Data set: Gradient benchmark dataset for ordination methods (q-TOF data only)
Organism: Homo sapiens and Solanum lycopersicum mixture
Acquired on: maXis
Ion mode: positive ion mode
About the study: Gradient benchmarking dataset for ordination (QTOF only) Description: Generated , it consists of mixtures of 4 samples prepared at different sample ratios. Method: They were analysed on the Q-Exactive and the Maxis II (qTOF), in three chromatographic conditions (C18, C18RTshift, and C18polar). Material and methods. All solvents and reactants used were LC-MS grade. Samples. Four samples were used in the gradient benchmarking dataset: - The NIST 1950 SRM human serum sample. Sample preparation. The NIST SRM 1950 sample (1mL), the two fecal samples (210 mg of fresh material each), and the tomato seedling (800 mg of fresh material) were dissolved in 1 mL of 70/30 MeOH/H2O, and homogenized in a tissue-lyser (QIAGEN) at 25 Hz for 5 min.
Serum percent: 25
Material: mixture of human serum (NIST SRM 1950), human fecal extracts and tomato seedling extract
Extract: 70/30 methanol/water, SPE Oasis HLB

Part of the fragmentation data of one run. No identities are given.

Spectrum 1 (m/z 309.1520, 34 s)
- w (≤ 10 %): 104.107 151.038 182.057 203.035 220.035 232.066 261.068 274.048
- m (10–50 %): 129.025 173.053 226.078 242.058 260.068 276.096
- s (> 50 %): 181.048 225.075 231.065 275.090

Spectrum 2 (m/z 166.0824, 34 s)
- w (≤ 10 %): 84.077 92.898 93.055 102.044 107.047 107.075 108.042 115.054 117.053 119.071 130.067 134.053 164.088
- m (10–50 %): 91.051 104.055 121.082
- s (> 50 %): 103.052 120.080

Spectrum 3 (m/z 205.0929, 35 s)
- w (≤ 10 %): 105.032 145.083 147.066 155.059 188.073
- m (10–50 %): 115.051 117.059 119.067 130.064 132.079 142.063 144.078 159.088 170.060 178.050
- s (> 50 %): 118.063 143.071 146.060

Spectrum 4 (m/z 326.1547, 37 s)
- w (≤ 10 %): 107.082 135.067 136.060 137.020 146.057 160.072 162.076 173.031 185.080 207.021 220.066 222.131 254.104
- m (10–50 %): 107.047 202.113 221.120
- s (> 50 %): 148.061 220.120

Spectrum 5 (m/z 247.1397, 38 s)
- w (≤ 10 %): 91.050 103.051 111.093 115.055 119.062 128.067 142.062 144.043 145.082 171.070 189.076
- m (10–50 %): 143.072 144.080 147.062 170.057 188.072
- s (> 50 %): 118.064 146.058

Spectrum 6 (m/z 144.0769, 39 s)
- w (≤ 10 %): 90.047 92.053 102.041 103.053 104.057 127.052 129.046 134.060
- m (10–50 %): 89.039 91.051 116.056 118.060 128.049 142.063
- s (> 50 %): 115.053 117.055 144.078

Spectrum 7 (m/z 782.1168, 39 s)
- w (≤ 10 %): 143.068 161.105
- m (10–50 %): 145.083 622.029
- s (> 50 %): 144.079

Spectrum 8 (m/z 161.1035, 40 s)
- w (≤ 10 %): 91.052 103.056 104.048 116.057 118.062 127.053 128.057 142.063
- m (10–50 %): 115.053 117.066 145.082 155.060
- s (> 50 %): 143.072 144.079

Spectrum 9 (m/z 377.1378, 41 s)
- w (≤ 10 %): 113.962 133.972 142.980 146.971 198.065 200.077 239.092 244.067 275.067 311.949 331.957
- m (10–50 %): 115.961 172.082 216.077 335.166 337.197 377.141
- s (> 50 %): 243.086

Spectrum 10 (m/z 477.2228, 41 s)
- s (> 50 %): 120.079 144.078 157.105 183.128 255.139 271.993 287.026 294.086 393.951 405.164

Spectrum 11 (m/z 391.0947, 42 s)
- w (≤ 10 %): 127.036 137.060 139.044 152.999 165.052 177.054 179.032 195.064 201.050 209.044 224.059 229.052 275.012 303.048
- m (10–50 %): 149.016 153.018 247.058
- s (> 50 %): 223.060

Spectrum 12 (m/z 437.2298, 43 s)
- w (≤ 10 %): 84.082 123.063 133.068 137.031 188.099 192.995 217.101 223.061 238.968 270.975 335.178 337.206 420.207
- s (> 50 %): 437.236
